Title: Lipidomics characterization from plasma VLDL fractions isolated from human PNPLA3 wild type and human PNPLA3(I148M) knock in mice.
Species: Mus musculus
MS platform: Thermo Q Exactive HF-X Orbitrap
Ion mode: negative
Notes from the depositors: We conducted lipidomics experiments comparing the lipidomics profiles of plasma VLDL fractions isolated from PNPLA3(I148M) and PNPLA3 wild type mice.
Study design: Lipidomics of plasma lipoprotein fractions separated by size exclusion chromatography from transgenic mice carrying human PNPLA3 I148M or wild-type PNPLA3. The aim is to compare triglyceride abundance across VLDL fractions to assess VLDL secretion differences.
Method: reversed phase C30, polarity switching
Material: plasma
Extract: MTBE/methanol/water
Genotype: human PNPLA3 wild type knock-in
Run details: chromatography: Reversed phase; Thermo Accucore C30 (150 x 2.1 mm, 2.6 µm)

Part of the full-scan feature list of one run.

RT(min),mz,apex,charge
23.39,278.1110,1.2e5,-
23.39,823.8114,1.1e5,-
23.40,580.5764,1.5e5,-
23.40,442.8952,1.4e5,-
23.40,249.0235,1.2e5,-
23.40,1466.9724,1.1e5,-
23.42,257.1257,1.4e5,-
23.42,239.1294,8.9e4,-
23.43,227.0283,1.4e5,-
23.45,929.9667,1.6e5,-
23.45,504.8772,1.5e5,-
23.46,469.4270,1.7e5,-
23.46,846.8750,1.5e5,-
23.46,850.8308,1.3e5,-
23.48,224.8811,2.5e5,-
23.48,875.8820,1.8e5,-
23.48,371.1692,1.3e5,-
23.48,594.9645,1.2e5,-
23.48,315.1426,1.2e5,-
23.48,511.4369,9.5e4,-
23.49,818.8437,2.0e5,-
23.49,300.9764,1.9e5,-
23.49,514.9219,1.6e5,-
23.49,915.9504,1.4e5,-
23.49,230.0417,1.3e5,-
23.51,470.9135,1.3e5,-
23.51,570.8902,1.1e5,-
23.52,249.0087,2.5e5,-
23.52,556.8719,1.6e5,-
23.52,460.8921,1.5e5,-
23.52,588.8358,1.4e5,-
23.52,874.9080,1.4e5,-
23.52,314.1092,1.4e5,-
23.52,727.6497,1.3e5,-
23.52,539.4682,1.2e5,-
23.54,248.7306,1.7e5,-
23.54,250.1601,1.3e5,-
23.54,666.6515,1.1e5,-
23.54,200.9191,8.4e4,-
23.55,334.9978,9.2e4,-
23.57,697.6609,3.0e5,-
23.57,721.7086,2.2e5,-
23.57,849.8280,1.7e5,-
23.57,1127.0082,1.6e5,-
23.57,717.7141,1.5e5,-
23.57,264.9346,1.5e5,-
23.57,249.1180,1.4e5,-
23.57,1566.9692,1.3e5,-
23.57,472.9114,1.1e5,-
23.57,888.9235,1.0e5,-
23.57,494.8532,9.7e4,-
23.58,609.5861,2.0e5,-
23.58,1011.8731,1.9e5,-
23.58,948.9416,1.6e5,-
23.58,693.6790,1.3e5,-
23.58,854.9618,1.2e5,-
23.58,553.4830,1.1e5,-
23.58,216.8627,1.1e5,-
23.58,1182.0699,1.1e5,-
23.60,975.9689,2.0e5,-
23.60,512.4778,1.9e5,-
23.60,494.9710,1.4e5,-
23.60,204.9702,1.3e5,-
23.60,467.9486,1.3e5,-
23.60,201.1131,1.3e5,-
23.60,378.9185,1.2e5,-
23.61,506.8729,1.4e5,-
23.61,508.8946,1.4e5,-
23.61,345.9832,9.4e4,-
23.62,744.5998,1.9e5,-
23.62,832.8593,1.6e5,-
23.62,809.7877,1.5e5,-
23.62,538.9608,1.0e5,-
23.64,710.6484,2.6e5,-
23.64,540.5091,1.8e5,-
23.64,1265.9819,1.3e5,-
23.64,893.8803,1.1e5,-
23.64,241.1444,1.0e5,-
23.65,218.8613,8.0e4,-
23.67,776.7965,1.4e5,-
23.67,1000.0441,1.2e5,-
23.68,262.1238,1.0e5,-
23.68,401.9260,8.7e4,-
23.70,1070.9454,1.7e5,-
23.70,426.9512,1.7e5,-
23.70,466.9451,1.6e5,-
23.70,442.8949,1.6e5,-
23.71,244.1068,1.4e5,-
23.71,837.8180,1.3e5,-
23.71,371.1690,1.3e5,-
23.71,248.9279,1.2e5,-
23.71,213.0555,9.8e4,-
23.71,515.4554,9.7e4,-
23.73,920.9100,2.3e5,-
23.73,226.9656,1.9e5,-
23.73,317.0970,1.7e5,-
23.73,456.8983,1.7e5,-
23.73,262.9897,1.5e5,-
23.73,838.9489,1.3e5,-
23.73,314.1091,1.3e5,-
23.73,599.5517,1.2e5,-
23.73,426.4040,1.1e5,-
23.74,665.6486,1.6e5,-
23.74,497.4592,1.4e5,-
23.74,1012.8762,1.2e5,-
23.74,567.4987,1.1e5,-
23.74,253.0892,9.7e4,-
23.76,248.9495,2.5e5,-
23.76,581.5335,1.8e5,-
23.76,472.9367,1.6e5,-
23.76,854.9624,1.4e5,-
23.76,544.9680,1.3e5,-
23.76,369.3381,1.0e5,-
23.76,510.8826,1.0e5,-
23.76,284.9429,9.9e4,-
23.77,714.6251,1.8e5,-
23.77,542.8558,1.5e5,-
23.77,249.0233,1.5e5,-
23.77,456.4152,1.4e5,-
23.77,264.9346,1.3e5,-
23.78,822.8007,1.5e5,-
23.78,721.7088,1.2e5,-
23.80,901.9344,1.7e5,-
23.80,865.8488,1.5e5,-
23.80,247.0942,1.3e5,-
23.80,508.8946,1.3e5,-
23.81,538.8617,3.2e5,-
23.81,1566.9677,1.1e5,-
23.81,300.0818,1.0e5,-
23.83,943.9814,2.0e5,-
23.83,386.1301,1.4e5,-
23.84,875.8821,1.6e5,-
23.84,972.0134,1.3e5,-
23.84,554.5057,1.1e5,-
23.86,224.8829,2.5e5,-
23.86,458.3924,1.9e5,-
23.86,580.5771,1.7e5,-
23.86,246.9776,1.3e5,-
23.86,204.9701,1.3e5,-
23.86,265.1479,1.3e5,-
23.86,375.1644,1.0e5,-
23.87,1098.9773,2.0e5,-
23.87,719.5881,1.9e5,-
23.87,1154.0384,1.7e5,-
23.87,794.7690,1.7e5,-
23.87,832.8604,1.3e5,-
23.87,401.3266,1.0e5,-
23.87,384.0839,1.0e5,-
23.87,208.0726,1.0e5,-
23.89,247.7950,1.4e5,-
23.90,232.9320,1.4e5,-
23.90,273.1207,1.1e5,-
23.90,757.6488,1.1e5,-
23.91,311.1694,2.6e5,-
23.91,310.9313,1.8e5,-
23.91,269.1403,1.5e5,-
23.91,527.4446,1.5e5,-
23.91,888.9225,1.3e5,-
23.91,693.6794,1.2e5,-
23.91,276.1039,1.2e5,-
23.91,264.9345,1.1e5,-
23.93,239.1294,1.3e5,-
23.93,313.0467,1.3e5,-
23.93,486.9525,1.1e5,-
23.94,566.5609,1.6e5,-
23.94,494.8536,1.2e5,-
23.94,594.9652,9.3e4,-
23.96,492.8567,2.0e5,-
23.96,837.8191,1.4e5,-
23.96,637.6175,1.3e5,-
23.96,236.9301,1.3e5,-
23.97,656.9489,1.5e5,-
23.97,986.0301,1.5e5,-
23.97,903.9126,1.4e5,-
23.97,282.0985,1.1e5,-
23.99,443.3735,1.6e5,-
23.99,522.9115,1.3e5,-
23.99,1182.0667,1.2e5,-
24.00,383.3537,1.7e5,-
24.00,877.8587,1.6e5,-
24.00,504.8766,1.2e5,-
24.00,850.8325,1.1e5,-
24.00,510.8829,1.1e5,-
24.02,748.6204,1.1e5,-
24.03,798.6079,2.6e5,-
24.03,521.9152,2.0e5,-
24.03,608.6084,1.9e5,-
24.03,804.8278,1.6e5,-
24.03,286.1163,1.4e5,-
24.03,848.8536,1.2e5,-
24.03,303.9140,1.2e5,-
24.03,314.1094,1.1e5,-
24.03,542.8559,9.0e4,-
24.03,260.8526,9.0e4,-
24.05,859.5891,1.4e5,-
24.05,216.8626,1.3e5,-
24.05,578.8705,1.1e5,-
24.05,553.4831,1.0e5,-
24.05,539.4679,1.0e5,-
24.06,766.7375,2.1e5,-
